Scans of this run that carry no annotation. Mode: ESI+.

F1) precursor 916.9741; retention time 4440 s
95.085  100 / 97.101  51 / 109.101  70 / 123.116  65 / 158.205  35 / 267.266  61 / 319.092  36 / 323.328  79 / 340.355  67 / 602.624  35 / 617.538  38 / 710.583  36 / 842.938  75 / 898.954  99

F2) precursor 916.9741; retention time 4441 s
592.704  2 / 603.679  2 / 617.591  4 / 824.150  2 / 843.078  4 / 856.756  2 / 858.835  2 / 864.005  10 / 881.067  4 / 882.040  100 / 882.912  2 / 898.406  3 / 899.225  17 / 900.051  27

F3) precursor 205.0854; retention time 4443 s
104.084  14 / 119.116  7 / 121.101  7 / 135.034  15 / 137.157  4 / 145.184  11 / 147.004  16 / 148.128  4 / 149.150  62 / 158.019  4 / 162.984  100 / 177.193  5 / 187.059  30 / 188.224  49

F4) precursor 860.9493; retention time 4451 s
370.374  3 / 548.719  4 / 549.702  2 / 576.669  3 / 604.815  4 / 607.488  2 / 608.579  3 / 773.569  2 / 800.736  3 / 826.013  3 / 841.620  3 / 843.040  41 / 843.959  100 / 844.891  4

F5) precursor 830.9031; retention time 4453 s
463.428  11 / 562.582  18 / 574.630  11 / 578.529  10 / 579.439  15 / 689.665  6 / 770.898  12 / 773.033  6 / 787.341  6 / 789.046  6 / 796.033  12 / 812.911  100 / 813.979  84 / 814.769  8

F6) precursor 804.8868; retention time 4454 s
142.122  2 / 244.263  4 / 254.284  1 / 268.300  2 / 272.294  8 / 282.314  12 / 296.330  26 / 300.325  100 / 324.360  2 / 328.356  6 / 338.376  2 / 356.388  5 / 786.876  9 / 804.889  51

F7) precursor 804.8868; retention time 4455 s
272.321  5 / 296.365  15 / 300.337  100 / 356.410  12 / 436.496  6 / 552.513  10 / 591.594  5 / 663.703  9 / 744.891  6 / 746.758  4 / 775.100  4 / 786.957  79 / 787.913  45

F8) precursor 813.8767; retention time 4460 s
184.088  13 / 491.665  10 / 505.601  12 / 589.820  8 / 603.755  9 / 617.798  8 / 645.887  10 / 729.910  11 / 743.927  8 / 755.852  8 / 757.919  11 / 787.045  35 / 795.957  100 / 796.867  16

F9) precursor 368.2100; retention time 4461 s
103.075  1 / 132.138  100 / 368.205  2

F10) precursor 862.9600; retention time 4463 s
356.430  5 / 534.783  2 / 563.687  5 / 577.650  6 / 589.673  3 / 590.797  5 / 591.674  4 / 774.903  5 / 789.220  3 / 802.790  6 / 804.801  3 / 844.738  26 / 845.960  100 / 846.947  3

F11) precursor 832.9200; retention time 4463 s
95.964  6 / 97.100  6 / 184.072  18 / 201.904  5 / 254.001  5 / 263.813  5 / 282.315  7 / 311.282  6 / 356.385  13 / 369.338  5 / 447.127  5 / 463.964  5 / 755.165  4 / 832.924  100

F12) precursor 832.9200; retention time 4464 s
282.262  7 / 356.242  18 / 379.427  8 / 579.467  15 / 580.357  17 / 730.897  8 / 747.769  6 / 772.937  11 / 773.757  7 / 774.847  9 / 787.031  11 / 798.100  6 / 814.904  90 / 815.934  100

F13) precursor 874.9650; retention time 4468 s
296.331  4 / 324.362  3 / 352.393  5 / 562.628  29 / 563.631  10 / 566.623  3 / 590.659  20 / 591.662  7 / 618.691  20 / 619.694  7 / 646.721  5 / 856.956  18 / 857.960  10 / 874.966  100

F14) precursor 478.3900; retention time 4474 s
102.127  2 / 123.116  1 / 142.123  1 / 167.993  2 / 263.901  2 / 304.903  15 / 322.914  26 / 359.846  2 / 360.838  27 / 394.841  2 / 418.855  9 / 419.851  100 / 436.854  2 / 437.861  4

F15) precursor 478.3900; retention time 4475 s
360.885  12 / 418.102  25 / 419.001  31 / 420.073  33 / 433.483  8 / 434.412  7 / 436.956  13 / 442.360  19 / 443.258  14 / 459.301  12 / 460.376  100 / 461.365  51 / 462.246  9 / 469.926  12

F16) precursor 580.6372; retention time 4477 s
268.324  6 / 300.360  20 / 324.401  16 / 520.698  5 / 562.707  100 / 563.703  62 / 564.611  5

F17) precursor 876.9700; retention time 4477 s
353.396  3 / 562.627  9 / 563.630  21 / 564.634  11 / 590.659  4 / 591.662  13 / 592.665  7 / 618.690  4 / 619.693  13 / 620.696  9 / 647.725  4 / 857.958  12 / 858.961  19 / 876.972  100

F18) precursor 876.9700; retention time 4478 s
563.747  14 / 577.631  100 / 603.659  38 / 619.905  10 / 858.106  67 / 859.247  64 / 860.148  40

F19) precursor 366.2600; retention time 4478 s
109.100  76 / 125.014  40 / 175.811  36 / 196.930  42 / 262.912  32 / 268.298  100 / 279.921  67 / 280.921  73 / 284.297  49 / 312.777  40 / 348.281  42 / 348.335  57

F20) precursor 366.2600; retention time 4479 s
142.088  8 / 166.175  6 / 222.277  7 / 225.283  7 / 303.938  8 / 306.239  40 / 307.144  10 / 309.134  13 / 322.748  7 / 324.144  22 / 330.320  10 / 331.288  12 / 348.302  100 / 349.269  47

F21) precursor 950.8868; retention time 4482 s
369.448  5 / 537.636  10 / 551.581  28 / 565.642  11 / 649.670  17 / 651.794  71 / 663.807  20 / 677.724  100 / 691.849  28 / 705.796  9 / 890.934  5 / 932.986  23 / 933.958  24 / 935.281  6

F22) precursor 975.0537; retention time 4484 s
675.798  7 / 717.716  3 / 789.401  4 / 900.156  3 / 915.256  4 / 916.483  4 / 917.188  3 / 922.162  7 / 940.103  44 / 956.389  7 / 957.281  28 / 958.126  100 / 959.008  6 / 965.503  3

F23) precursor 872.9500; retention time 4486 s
573.624  15 / 575.751  15 / 577.671  8 / 601.639  10 / 603.702  12 / 636.815  6 / 687.882  16 / 788.808  6 / 813.002  11 / 814.786  9 / 837.015  6 / 838.024  21 / 855.022  69 / 855.984  100

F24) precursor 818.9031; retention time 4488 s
506.746  4 / 534.710  3 / 547.667  4 / 549.606  6 / 562.763  9 / 563.623  5 / 580.800  7 / 590.767  5 / 663.333  6 / 758.918  6 / 760.720  6 / 800.310  6 / 801.015  35 / 801.952  100

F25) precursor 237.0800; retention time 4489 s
116.968  36 / 134.978  4 / 152.989  2 / 195.036  100 / 237.082  13

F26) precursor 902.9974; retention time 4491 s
577.592  9 / 579.706  3 / 601.702  3 / 602.932  4 / 603.618  100 / 604.427  5 / 605.627  7 / 629.641  8 / 647.674  9 / 844.893  4 / 868.164  3 / 884.158  5 / 885.220  25 / 885.990  99

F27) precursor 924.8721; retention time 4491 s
95.085  77 / 97.100  42 / 109.101  58 / 121.100  47 / 123.117  100 / 191.114  36 / 198.920  35 / 239.742  40 / 424.267  37 / 579.604  36 / 714.360  48 / 727.127  36 / 765.149  35 / 884.510  42

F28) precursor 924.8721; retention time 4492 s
538.574  14 / 601.671  24 / 625.781  20 / 636.794  15 / 651.621  48 / 665.581  15 / 679.745  15 / 840.094  20 / 864.685  39 / 866.842  13 / 867.997  23 / 907.004  94 / 908.053  100 / 909.084  16

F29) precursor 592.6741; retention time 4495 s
574.623  100 / 575.451  61

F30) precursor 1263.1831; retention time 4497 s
464.544  7 / 701.926  4 / 893.083  5 / 955.166  4 / 1023.077  10 / 1091.140  5 / 1097.271  6 / 1165.334  6 / 1204.377  8 / 1228.488  5 / 1233.963  16 / 1246.343  35 / 1247.301  100 / 1249.033  6

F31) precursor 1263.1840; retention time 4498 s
409.417  5 / 529.564  6 / 613.772  8 / 954.045  5 / 986.255  5 / 1064.194  5 / 1090.177  8 / 1124.248  5 / 1164.126  5 / 1175.551  7 / 1203.331  11 / 1233.043  11 / 1245.389  24 / 1246.327  100

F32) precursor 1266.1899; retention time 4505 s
658.712  11 / 722.731  11 / 825.973  11 / 833.796  10 / 1013.971  19 / 1014.598  12 / 1192.434  12 / 1206.562  31 / 1208.502  15 / 1230.215  14 / 1236.067  13 / 1248.380  100 / 1249.531  68 / 1257.945  13

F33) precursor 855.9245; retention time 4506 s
365.420  8 / 547.760  12 / 587.749  9 / 600.656  12 / 617.731  8 / 631.804  10 / 687.919  9 / 729.867  9 / 796.731  9 / 797.747  9 / 813.912  10 / 829.088  33 / 837.972  100 / 838.800  33

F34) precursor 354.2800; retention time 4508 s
86.055  1 / 103.057  100 / 118.095  37 / 175.057  62 / 294.247  3 / 296.249  1 / 312.334  1 / 336.336  10 / 337.303  29

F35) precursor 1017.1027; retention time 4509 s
380.295  14 / 604.652  16 / 605.627  20 / 659.741  17 / 717.846  22 / 781.042  12 / 927.360  12 / 941.032  12 / 956.537  15 / 957.205  22 / 975.188  23 / 982.112  58 / 999.299  44 / 1000.123  100

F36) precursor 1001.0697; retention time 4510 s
716.871  7 / 839.200  6 / 916.150  9 / 923.323  7 / 927.411  14 / 939.093  7 / 941.167  12 / 942.950  9 / 948.221  12 / 965.478  19 / 966.149  100 / 983.203  63 / 984.218  31 / 985.052  8

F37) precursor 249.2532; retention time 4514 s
118.122  38 / 132.138  100 / 192.138  4 / 232.170  2

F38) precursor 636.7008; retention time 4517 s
324.393  16 / 352.411  22 / 356.385  39 / 581.348  6 / 618.762  100 / 619.702  59

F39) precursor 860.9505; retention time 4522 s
106.887  2 / 167.933  2 / 274.063  2 / 296.330  5 / 300.256  2 / 300.325  28 / 338.382  3 / 352.391  3 / 356.387  20 / 377.982  2 / 398.001  2 / 708.118  2 / 842.945  4 / 860.951  100

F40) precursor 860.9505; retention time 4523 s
608.546  6 / 609.528  3 / 693.134  3 / 773.730  5 / 801.219  4 / 802.238  4 / 803.746  3 / 817.139  3 / 818.031  3 / 824.113  3 / 825.078  4 / 825.941  4 / 842.972  41 / 844.015  100

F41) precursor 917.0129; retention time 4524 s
513.540  3 / 617.743  3 / 821.329  4 / 823.853  3 / 832.161  3 / 856.323  6 / 857.039  3 / 857.994  3 / 874.827  3 / 881.953  10 / 897.590  3 / 898.918  21 / 899.975  100 / 900.996  4

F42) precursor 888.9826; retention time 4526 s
589.923  9 / 603.644  13 / 629.940  8 / 743.609  7 / 749.506  8 / 769.027  13 / 801.723  17 / 804.372  9 / 828.717  11 / 829.842  8 / 831.165  16 / 853.839  21 / 870.900  100 / 871.945  97

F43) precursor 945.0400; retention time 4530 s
239.276  2 / 253.164  2 / 782.999  3 / 857.438  1 / 860.050  1 / 884.891  3 / 886.352  2 / 887.117  3 / 901.231  1 / 909.351  2 / 910.188  3 / 926.235  3 / 927.073  32 / 928.043  100

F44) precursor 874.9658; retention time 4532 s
551.545  8 / 575.519  69 / 576.238  5 / 577.599  31 / 590.903  5 / 601.651  14 / 603.579  38 / 789.735  5 / 814.812  6 / 816.618  5 / 817.733  5 / 839.929  12 / 856.935  42 / 857.961  100

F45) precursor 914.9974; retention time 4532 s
95.085  9 / 97.101  11 / 106.884  5 / 109.101  11 / 111.116  6 / 123.116  12 / 151.148  7 / 198.768  6 / 209.259  6 / 301.819  5 / 441.169  5 / 728.121  5 / 734.121  5 / 915.001  100

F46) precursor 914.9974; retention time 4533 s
630.669  9 / 631.630  9 / 658.449  12 / 797.193  5 / 827.053  8 / 829.773  11 / 830.736  5 / 855.025  9 / 856.235  12 / 879.138  8 / 880.151  18 / 897.077  77 / 898.077  100 / 899.003  5

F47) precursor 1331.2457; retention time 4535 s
313.347  4 / 353.424  5 / 477.550  4 / 818.971  5 / 1091.020  4 / 1165.283  5 / 1233.408  4 / 1272.553  9 / 1274.600  4 / 1288.510  5 / 1296.271  4 / 1313.424  6 / 1314.472  12 / 1315.356  100

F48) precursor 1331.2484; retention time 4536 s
341.332  5 / 395.445  4 / 421.368  5 / 477.659  5 / 667.768  6 / 681.483  4 / 857.664  5 / 967.966  4 / 1022.022  5 / 1090.250  6 / 1158.302  5 / 1313.761  18 / 1314.473  100 / 1315.747  5

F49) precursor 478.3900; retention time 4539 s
142.122  1 / 167.993  2 / 263.901  12 / 280.900  2 / 281.911  7 / 304.904  19 / 320.918  1 / 322.914  34 / 359.833  2 / 360.838  52 / 394.845  2 / 418.857  8 / 419.851  100 / 437.859  3

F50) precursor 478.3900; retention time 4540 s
360.823  26 / 371.266  11 / 385.225  8 / 404.866  17 / 415.254  8 / 419.861  37 / 421.012  16 / 433.307  11 / 435.504  8 / 436.474  11 / 442.286  12 / 459.541  23 / 460.477  100 / 461.389  81

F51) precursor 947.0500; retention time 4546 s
564.819  2 / 590.888  3 / 591.725  3 / 849.191  2 / 873.171  2 / 887.117  5 / 887.792  4 / 888.835  3 / 900.843  2 / 911.882  3 / 928.529  13 / 929.393  24 / 930.094  100 / 939.034  2

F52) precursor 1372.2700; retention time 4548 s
489.704  19 / 538.647  24 / 698.133  22 / 737.067  26 / 794.805  27 / 1121.007  18 / 1287.164  36 / 1292.303  33 / 1298.584  43 / 1321.599  20 / 1327.849  38 / 1342.427  22 / 1354.434  100 / 1355.479  81

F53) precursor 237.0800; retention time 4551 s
116.968  36 / 134.978  4 / 152.989  1 / 195.036  100 / 237.082  13

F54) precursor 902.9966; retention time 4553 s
577.606  13 / 590.785  4 / 601.570  6 / 603.692  100 / 605.695  5 / 629.606  8 / 646.869  4 / 843.122  5 / 845.087  5 / 866.813  5 / 867.807  4 / 884.378  3 / 885.078  28 / 886.004  94

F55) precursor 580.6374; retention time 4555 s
268.272  6 / 296.328  13 / 297.354  5 / 324.346  20 / 325.362  6 / 520.325  9 / 521.211  5 / 562.673  100 / 563.674  82

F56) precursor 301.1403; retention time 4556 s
234.900  1 / 240.231  3 / 245.077  1 / 258.898  2 / 276.815  1 / 276.909  2 / 277.825  5 / 282.315  2 / 283.107  1 / 283.202  1 / 291.840  1 / 294.829  3 / 301.141  100

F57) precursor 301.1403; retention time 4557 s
140.159  6 / 191.181  9 / 216.071  9 / 225.149  8 / 240.285  55 / 241.235  31 / 244.173  15 / 255.261  30 / 256.146  6 / 257.227  6 / 259.160  18 / 274.222  8 / 283.269  100 / 284.129  30

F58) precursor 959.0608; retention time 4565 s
577.499  4 / 631.753  4 / 657.870  4 / 659.780  12 / 687.703  5 / 899.136  10 / 899.999  4 / 901.246  5 / 924.023  9 / 940.257  3 / 941.191  25 / 942.120  100 / 942.969  4 / 959.047  50

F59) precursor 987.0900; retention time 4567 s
603.622  11 / 687.848  26 / 716.122  4 / 927.029  6 / 927.996  5 / 929.209  15 / 944.823  6 / 951.297  6 / 952.266  7 / 954.700  5 / 968.430  17 / 969.333  53 / 970.168  100 / 987.089  78

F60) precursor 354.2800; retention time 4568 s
103.079  100 / 118.133  45 / 175.096  70 / 294.153  3 / 296.235  1 / 336.370  10 / 337.277  29

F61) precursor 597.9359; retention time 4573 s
328.271  12 / 365.389  10 / 509.493  10 / 537.451  27 / 538.076  93 / 539.123  20 / 540.424  15 / 554.457  11 / 561.521  12 / 562.526  16 / 579.564  79 / 580.470  100 / 581.420  83 / 589.891  12

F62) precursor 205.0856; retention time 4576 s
104.134  23 / 105.126  21 / 109.096  6 / 121.092  6 / 145.024  5 / 146.975  12 / 149.060  61 / 159.038  8 / 163.020  100 / 163.950  23 / 169.137  6 / 177.157  14 / 186.996  56 / 188.074  34

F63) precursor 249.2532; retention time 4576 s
118.122  36 / 132.138  100 / 192.138  3 / 232.169  1

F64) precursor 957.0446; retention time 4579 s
590.878  7 / 605.675  7 / 632.494  7 / 657.809  9 / 810.675  9 / 897.234  19 / 914.304  11 / 920.924  15 / 922.073  36 / 922.896  10 / 939.074  75 / 940.082  100 / 941.047  23 / 948.497  10

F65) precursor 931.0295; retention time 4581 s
603.601  22 / 605.669  33 / 606.653  6 / 607.754  12 / 629.649  17 / 631.635  55 / 697.904  7 / 828.830  8 / 870.847  11 / 871.677  7 / 872.835  8 / 895.910  11 / 913.162  33 / 914.033  100

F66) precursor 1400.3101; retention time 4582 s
523.624  4 / 543.649  6 / 552.616  5 / 613.930  6 / 620.734  7 / 708.843  5 / 711.827  5 / 802.750  5 / 1139.180  6 / 1145.515  5 / 1227.201  7 / 1340.427  5 / 1382.654  12 / 1383.485  100

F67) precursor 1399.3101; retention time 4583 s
395.484  7 / 477.585  5 / 531.683  6 / 613.777  9 / 713.857  6 / 849.974  9 / 893.854  7 / 1022.169  5 / 1096.224  6 / 1147.929  10 / 1226.339  6 / 1300.333  6 / 1381.616  12 / 1382.560  100

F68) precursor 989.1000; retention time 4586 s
577.695  6 / 687.793  5 / 689.811  5 / 690.797  4 / 780.715  5 / 875.904  4 / 904.725  5 / 929.264  10 / 930.192  4 / 953.813  12 / 954.572  4 / 969.838  7 / 970.976  36 / 972.115  100

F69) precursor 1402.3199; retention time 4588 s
790.021  10 / 955.108  9 / 1135.826  9 / 1228.565  13 / 1272.758  12 / 1289.443  15 / 1303.566  26 / 1317.381  9 / 1340.575  10 / 1342.360  10 / 1367.186  11 / 1384.034  46 / 1385.282  100 / 1385.891  17

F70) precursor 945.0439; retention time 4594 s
782.743  3 / 798.689  3 / 860.174  4 / 884.707  6 / 885.690  5 / 887.352  3 / 898.893  3 / 899.904  2 / 901.101  4 / 902.630  3 / 913.386  3 / 916.344  3 / 926.919  29 / 928.071  100

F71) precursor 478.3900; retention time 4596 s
142.122  1 / 263.901  3 / 281.911  1 / 304.903  14 / 320.919  1 / 322.914  27 / 359.843  1 / 360.838  24 / 394.842  2 / 418.855  7 / 419.851  100 / 436.853  2 / 437.861  4

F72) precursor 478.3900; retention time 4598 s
360.803  25 / 393.148  37 / 394.117  17 / 415.351  11 / 418.142  50 / 419.158  33 / 420.053  37 / 421.211  23 / 443.052  24 / 459.696  18 / 460.431  100 / 461.310  94 / 469.086  21 / 469.985  18

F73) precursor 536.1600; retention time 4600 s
149.045  37 / 167.055  14 / 281.051  45 / 299.061  82 / 320.919  19 / 344.976  12 / 358.843  12 / 359.028  13 / 415.036  43 / 417.856  54 / 434.859  10 / 451.862  13 / 476.758  23 / 476.869  100

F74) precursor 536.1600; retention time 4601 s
281.017  22 / 297.035  1 / 417.861  3 / 475.967  5 / 476.913  9 / 478.030  2 / 494.971  1 / 503.142  36 / 517.549  3 / 519.126  100 / 520.167  1

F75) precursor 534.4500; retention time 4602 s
288.908  39 / 300.909  24 / 304.903  10 / 306.919  29 / 317.911  11 / 322.914  25 / 347.922  29 / 415.859  39 / 433.867  19 / 474.762  18 / 474.871  100 / 475.871  28 / 492.881  45 / 493.883  11

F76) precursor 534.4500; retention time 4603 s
240.247  9 / 415.777  22 / 449.136  15 / 474.047  46 / 474.921  66 / 476.073  36 / 477.272  10 / 488.427  8 / 490.195  9 / 492.897  16 / 498.516  12 / 499.566  12 / 516.413  100 / 517.360  66

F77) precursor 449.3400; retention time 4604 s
141.127  11 / 141.985  7 / 289.261  13 / 291.170  18 / 365.267  7 / 389.306  21 / 390.255  8 / 391.422  21 / 405.321  9 / 407.325  10 / 413.364  9 / 431.310  100 / 432.322  30 / 433.284  15

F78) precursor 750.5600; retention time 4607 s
302.335  24 / 387.052  25 / 390.332  29 / 450.537  12 / 518.257  21 / 626.733  15 / 652.494  13 / 665.442  25 / 690.662  29 / 707.530  95 / 714.255  21 / 731.814  40 / 732.713  100 / 733.620  23

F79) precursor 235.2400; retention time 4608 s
118.120  100 / 132.152  6 / 136.072  3 / 138.152  13 / 175.078  5 / 178.169  15 / 179.157  2 / 193.084  9 / 217.150  6 / 218.174  2

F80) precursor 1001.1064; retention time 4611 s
409.347  4 / 650.912  5 / 797.098  4 / 827.799  5 / 941.200  11 / 941.982  6 / 943.669  5 / 956.216  4 / 957.644  4 / 971.744  8 / 983.329  33 / 984.166  25 / 985.127  4 / 1001.094  100

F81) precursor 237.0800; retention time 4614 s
116.968  36 / 134.978  4 / 152.989  1 / 195.036  100 / 237.083  12

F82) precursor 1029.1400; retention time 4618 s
688.786  7 / 777.583  14 / 846.726  7 / 863.262  8 / 867.302  11 / 913.812  9 / 929.064  7 / 969.188  8 / 970.048  8 / 971.147  9 / 998.494  14 / 1011.406  99 / 1012.264  100 / 1020.619  14

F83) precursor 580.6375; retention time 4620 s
300.346  7 / 324.376  15 / 520.474  9 / 521.454  8 / 523.289  5 / 537.729  5 / 562.765  100 / 563.711  63

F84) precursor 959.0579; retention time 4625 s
603.721  8 / 618.814  4 / 631.690  6 / 659.705  14 / 687.874  5 / 856.936  6 / 873.546  5 / 874.807  5 / 898.881  6 / 899.806  9 / 906.055  4 / 923.977  5 / 940.911  53 / 942.206  100

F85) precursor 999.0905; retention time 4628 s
408.368  3 / 914.077  3 / 924.832  4 / 939.140  5 / 939.879  3 / 941.899  3 / 956.975  3 / 963.186  3 / 964.278  4 / 974.567  4 / 981.206  18 / 982.036  16 / 982.899  3 / 999.090  100

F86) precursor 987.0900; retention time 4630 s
323.276  3 / 603.596  6 / 687.743  8 / 804.518  3 / 866.165  5 / 926.585  3 / 928.091  3 / 928.830  4 / 951.492  4 / 968.519  15 / 969.452  31 / 970.154  100 / 970.980  5 / 978.042  4

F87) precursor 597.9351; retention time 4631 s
499.410  10 / 513.369  31 / 521.353  9 / 523.447  8 / 537.297  21 / 538.200  64 / 539.376  19 / 540.283  16 / 554.987  10 / 561.709  11 / 579.535  55 / 580.506  100 / 581.558  52 / 588.535  9

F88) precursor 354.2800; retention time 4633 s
103.041  100 / 118.077  35 / 175.063  62 / 175.925  2 / 294.130  3 / 296.166  1 / 337.232  34

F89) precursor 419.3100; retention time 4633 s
135.079  1 / 149.023  24 / 335.829  3 / 359.833  3 / 360.838  100 / 377.838  2 / 378.849  3

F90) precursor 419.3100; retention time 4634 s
85.088  16 / 127.048  52 / 149.057  21 / 275.089  100 / 293.159  27 / 307.249  2 / 334.119  4 / 359.175  7 / 360.273  4 / 361.123  9 / 378.274  3 / 383.367  2 / 401.305  24 / 402.350  6

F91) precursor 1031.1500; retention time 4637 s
656.827  9 / 797.914  31 / 826.941  10 / 855.769  8 / 886.598  14 / 945.967  10 / 969.311  17 / 971.235  42 / 989.266  14 / 995.175  8 / 996.110  15 / 998.988  10 / 1013.233  34 / 1014.164  100

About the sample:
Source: Homo sapiens
Instrument: LTQ Orbitrap Velos
Sample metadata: method: lipidomics, positive mode, LTQ Orbitrap Velos, HSS T3 column; extract: MPLEx chloroform/methanol, organic phase; time: 36 h; treatment: mock infection; material: primary human airway epithelial cells
Study: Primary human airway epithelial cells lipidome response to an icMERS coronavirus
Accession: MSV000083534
